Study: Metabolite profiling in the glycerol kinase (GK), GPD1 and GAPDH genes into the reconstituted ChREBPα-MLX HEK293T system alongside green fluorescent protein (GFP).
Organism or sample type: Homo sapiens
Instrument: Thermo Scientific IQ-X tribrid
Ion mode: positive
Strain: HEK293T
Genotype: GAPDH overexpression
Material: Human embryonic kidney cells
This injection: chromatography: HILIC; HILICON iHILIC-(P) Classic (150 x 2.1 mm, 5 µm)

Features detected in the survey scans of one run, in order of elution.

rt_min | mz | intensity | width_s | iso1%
1.49 | 251.201 | 5.6e5 | 4 | -
1.49 | 239.164 | 5.4e5 | 4 | -
1.49 | 257.175 | 4.8e5 | 4 | -
1.49 | 309.205 | 3.9e5 | 4 | -
1.49 | 233.117 | 3.7e5 | 6 | -
1.49 | 299.185 | 3.4e5 | 6 | -
1.49 | 237.185 | 2.2e5 | 6 | -
1.49 | 274.201 | 1.6e5 | 6 | -
1.49 | 223.096 | 1.3e5 | 24 | -
1.49 | 239.139 | 1.2e5 | 9 | -
1.49 | 306.155 | 1.1e5 | 7 | -
1.49 | 321.132 | 8.9e4 | 13 | -
1.52 | 225.149 | 4.0e5 | 7 | -
1.52 | 260.186 | 3.8e5 | 6 | -
1.52 | 283.191 | 3.6e5 | 9 | 18
1.52 | 285.170 | 3.4e5 | 7 | -
1.52 | 287.222 | 2.9e5 | 6 | -
1.52 | 197.154 | 2.9e5 | 6 | -
1.52 | 179.143 | 2.6e5 | 6 | -
1.52 | 258.170 | 2.6e5 | 4 | -
1.52 | 267.122 | 2.4e5 | 9 | -
1.52 | 301.201 | 2.1e5 | 9 | -
1.52 | 309.132 | 1.9e5 | 13 | -
1.52 | 295.116 | 1.6e5 | 9 | -
1.52 | 346.169 | 1.5e5 | 9 | -
1.52 | 353.158 | 1.5e5 | 26 | -
1.52 | 339.157 | 1.4e5 | 6 | -
1.52 | 187.097 | 1.2e5 | 7 | -
1.52 | 311.089 | 1.2e5 | 7 | -
1.52 | 330.137 | 1.2e5 | 7 | -
1.52 | 329.233 | 1.1e5 | 6 | -
1.52 | 288.126 | 1.1e5 | 7 | -
1.52 | 228.131 | 1.0e5 | 7 | -
1.52 | 325.105 | 9.6e4 | 6 | -
1.52 | 327.143 | 8.2e4 | 10 | -
1.52 | 199.133 | 8.1e4 | 6 | -
1.52 | 369.191 | 8.0e4 | 6 | -
1.52 | 307.116 | 7.6e4 | 9 | -
1.52 | 351.143 | 7.1e4 | 7 | -
1.52 | 166.098 | 6.8e4 | 10 | -
1.52 | 194.154 | 6.8e4 | 10 | -
1.52 | 82.053 | 6.3e4 | 12 | -
1.52 | 402.211 | 5.7e4 | 7 | -
1.54 | 304.122 | 4.3e5 | 6 | -
1.54 | 231.123 | 4.0e5 | 6 | -
1.54 | 224.128 | 3.9e5 | 6 | -
1.54 | 241.107 | 3.8e5 | 16 | 16
1.54 | 289.238 | 3.4e5 | 37 | -
1.54 | 290.160 | 3.1e5 | 9 | -
1.54 | 263.126 | 2.8e5 | 6 | -
1.54 | 185.117 | 2.7e5 | 9 | -
1.54 | 155.070 | 2.3e5 | 7 | -
1.54 | 262.074 | 2.0e5 | 7 | -
1.54 | 779.464 | 2.0e5 | 6 | -
1.54 | 260.095 | 1.9e5 | 4 | -
1.54 | 129.091 | 1.8e5 | 7 | -
1.54 | 314.106 | 1.4e5 | 6 | -
1.54 | 207.124 | 1.3e5 | 12 | -
1.54 | 262.165 | 1.2e5 | 6 | -
1.54 | 281.100 | 1.2e5 | 9 | -
1.54 | 300.144 | 1.1e5 | 21 | -
1.54 | 253.216 | 1.1e5 | 9 | -
1.54 | 213.099 | 9.2e4 | 12 | -
1.54 | 339.143 | 8.4e4 | 10 | -
1.54 | 267.099 | 8.1e4 | 6 | -
1.54 | 309.110 | 7.7e4 | 6 | -
1.54 | 170.089 | 7.6e4 | 7 | -
1.54 | 315.144 | 7.3e4 | 6 | -
1.54 | 310.165 | 6.9e4 | 6 | -
1.54 | 388.179 | 6.3e4 | 7 | -
1.54 | 102.055 | 5.5e4 | 7 | -
1.54 | 337.127 | 5.4e4 | 9 | -
1.54 | 369.131 | 5.4e4 | 6 | -
1.57 | 768.552 | 6.1e5 | 6 | -
1.57 | 764.523 | 5.9e5 | 6 | -
1.57 | 740.522 | 5.7e5 | 4 | -
1.57 | 229.144 | 4.9e5 | 7 | -
1.57 | 753.448 | 4.8e5 | 7 | -
1.57 | 752.557 | 4.6e5 | 6 | -
1.57 | 180.102 | 4.5e5 | 4 | -
1.57 | 792.552 | 4.4e5 | 6 | -
1.57 | 774.543 | 4.3e5 | 6 | 50
1.57 | 583.255 | 3.8e5 | 6 | -
1.57 | 218.139 | 3.7e5 | 6 | -
1.57 | 738.507 | 3.4e5 | 6 | -
1.57 | 214.090 | 3.4e5 | 6 | 24
1.57 | 776.558 | 3.3e5 | 6 | -
1.57 | 584.262 | 3.3e5 | 6 | -
1.57 | 271.118 | 3.0e5 | 9 | -
1.57 | 253.107 | 2.7e5 | 9 | -
1.57 | 279.170 | 2.4e5 | 6 | -
1.57 | 259.118 | 2.3e5 | 9 | -
1.57 | 285.133 | 2.1e5 | 28 | -
1.57 | 288.144 | 2.0e5 | 10 | -
1.57 | 794.568 | 1.8e5 | 4 | -
1.57 | 177.091 | 1.7e5 | 22 | -
1.57 | 153.055 | 1.7e5 | 10 | -
1.57 | 297.074 | 1.6e5 | 6 | -
1.57 | 88.112 | 1.6e5 | 167 | -
1.57 | 318.155 | 1.6e5 | 7 | -
1.57 | 397.272 | 1.4e5 | 6 | -
1.57 | 283.117 | 1.3e5 | 22 | -
1.57 | 257.102 | 1.3e5 | 7 | -
1.57 | 316.139 | 1.2e5 | 12 | -
1.57 | 197.081 | 1.1e5 | 10 | -
1.57 | 200.128 | 9.9e4 | 6 | -
1.57 | 329.160 | 9.0e4 | 9 | -
1.57 | 313.127 | 8.2e4 | 9 | -
1.57 | 316.122 | 8.0e4 | 6 | -
1.57 | 331.175 | 7.6e4 | 7 | -
1.57 | 240.131 | 7.1e4 | 6 | -
1.57 | 86.060 | 7.0e4 | 7 | -
1.57 | 325.127 | 7.0e4 | 9 | -
1.57 | 190.107 | 6.8e4 | 9 | -
1.59 | 171.102 | 5.6e5 | 24 | -
1.59 | 149.023 | 5.0e5 | 7 | -
1.59 | 184.061 | 4.1e5 | 6 | -
1.59 | 526.314 | 4.0e5 | 7 | -
1.59 | 585.270 | 3.3e5 | 6 | -
1.59 | 217.107 | 2.9e5 | 6 | -
1.59 | 341.305 | 2.2e5 | 6 | -
1.59 | 207.102 | 1.5e5 | 22 | -
1.59 | 231.087 | 1.4e5 | 9 | -
1.59 | 348.184 | 1.3e5 | 10 | -
1.59 | 239.091 | 1.1e5 | 6 | -
1.59 | 95.060 | 7.4e4 | 9 | -
1.59 | 165.114 | 7.0e4 | 10 | -
1.61 | 74.096 | 4.3e5 | 13 | -
1.61 | 100.112 | 3.0e5 | 6 | -
1.61 | 339.290 | 2.6e5 | 7 | -
1.61 | 234.077 | 1.7e5 | 12 | -
1.61 | 249.111 | 1.7e5 | 13 | -
1.61 | 265.106 | 1.5e5 | 10 | -
1.61 | 187.126 | 1.4e5 | 45 | -
1.61 | 86.096 | 1.0e5 | 10 | -
1.61 | 202.180 | 8.8e4 | 10 | -
1.61 | 306.264 | 8.0e4 | 10 | -
1.61 | 243.116 | 5.4e4 | 10 | -
1.64 | 583.325 | 4.9e5 | 7 | -
1.64 | 524.299 | 3.6e5 | 6 | -
1.64 | 315.134 | 3.0e5 | 6 | -
1.64 | 621.302 | 2.8e5 | 6 | -
1.64 | 274.182 | 2.3e5 | 6 | -
1.64 | 279.122 | 1.6e5 | 15 | -
1.64 | 332.153 | 1.4e5 | 12 | -
1.64 | 438.379 | 1.0e5 | 9 | -
1.64 | 482.406 | 9.6e4 | 10 | -
1.66 | 231.170 | 5.4e5 | 6 | -
1.66 | 342.239 | 4.3e5 | 7 | -
1.66 | 229.107 | 4.3e5 | 7 | -
1.66 | 258.134 | 4.0e5 | 16 | -
1.66 | 313.237 | 3.3e5 | 6 | -
1.66 | 599.320 | 2.8e5 | 6 | -
1.66 | 295.227 | 2.0e5 | 6 | -
1.66 | 293.211 | 1.8e5 | 7 | -
1.66 | 255.196 | 1.7e5 | 21 | -
1.66 | 335.221 | 1.7e5 | 6 | -
1.66 | 360.166 | 1.4e5 | 4 | -
1.66 | 149.132 | 1.2e5 | 13 | -
1.69 | 271.190 | 6.0e5 | 10 | -
1.69 | 237.149 | 6.0e5 | 13 | -
1.69 | 253.180 | 5.7e5 | 12 | -
1.69 | 258.170 | 5.6e5 | 9 | -
1.69 | 256.154 | 5.6e5 | 9 | -
1.69 | 836.615 | 5.3e5 | 7 | 58
1.69 | 332.171 | 5.0e5 | 9 | -
1.69 | 251.164 | 4.9e5 | 15 | -
1.69 | 293.175 | 4.9e5 | 10 | -
1.69 | 281.175 | 4.9e5 | 13 | -
1.69 | 295.154 | 4.9e5 | 12 | -
1.69 | 295.191 | 4.8e5 | 10 | -
1.69 | 300.181 | 4.6e5 | 12 | -
1.69 | 818.605 | 4.5e5 | 6 | -
1.69 | 309.170 | 4.2e5 | 13 | -
1.69 | 820.621 | 4.2e5 | 7 | -
1.69 | 309.206 | 3.9e5 | 12 | -
1.69 | 358.223 | 3.7e5 | 7 | -
1.69 | 298.165 | 3.4e5 | 4 | -
1.69 | 302.160 | 3.2e5 | 16 | -
1.69 | 665.306 | 2.7e5 | 9 | -
1.69 | 311.222 | 2.7e5 | 9 | -
1.69 | 344.207 | 2.6e5 | 10 | -
1.69 | 307.191 | 2.6e5 | 12 | -
1.69 | 339.217 | 2.5e5 | 9 | -
1.69 | 351.217 | 2.4e5 | 10 | -
1.69 | 351.180 | 2.4e5 | 10 | -
1.69 | 277.180 | 2.4e5 | 7 | -
1.69 | 272.186 | 2.3e5 | 9 | -
1.69 | 235.169 | 2.2e5 | 13 | -
1.69 | 321.170 | 2.1e5 | 10 | -
1.69 | 291.159 | 2.1e5 | 7 | -
1.69 | 367.211 | 2.1e5 | 12 | -
1.69 | 285.206 | 2.1e5 | 9 | -
1.69 | 365.196 | 2.1e5 | 12 | -
1.69 | 313.201 | 2.0e5 | 12 | -
1.69 | 349.203 | 2.0e5 | 15 | -
1.69 | 335.185 | 1.9e5 | 9 | -
1.69 | 297.206 | 1.9e5 | 7 | -
1.69 | 277.143 | 1.9e5 | 10 | -
1.69 | 279.196 | 1.9e5 | 7 | -
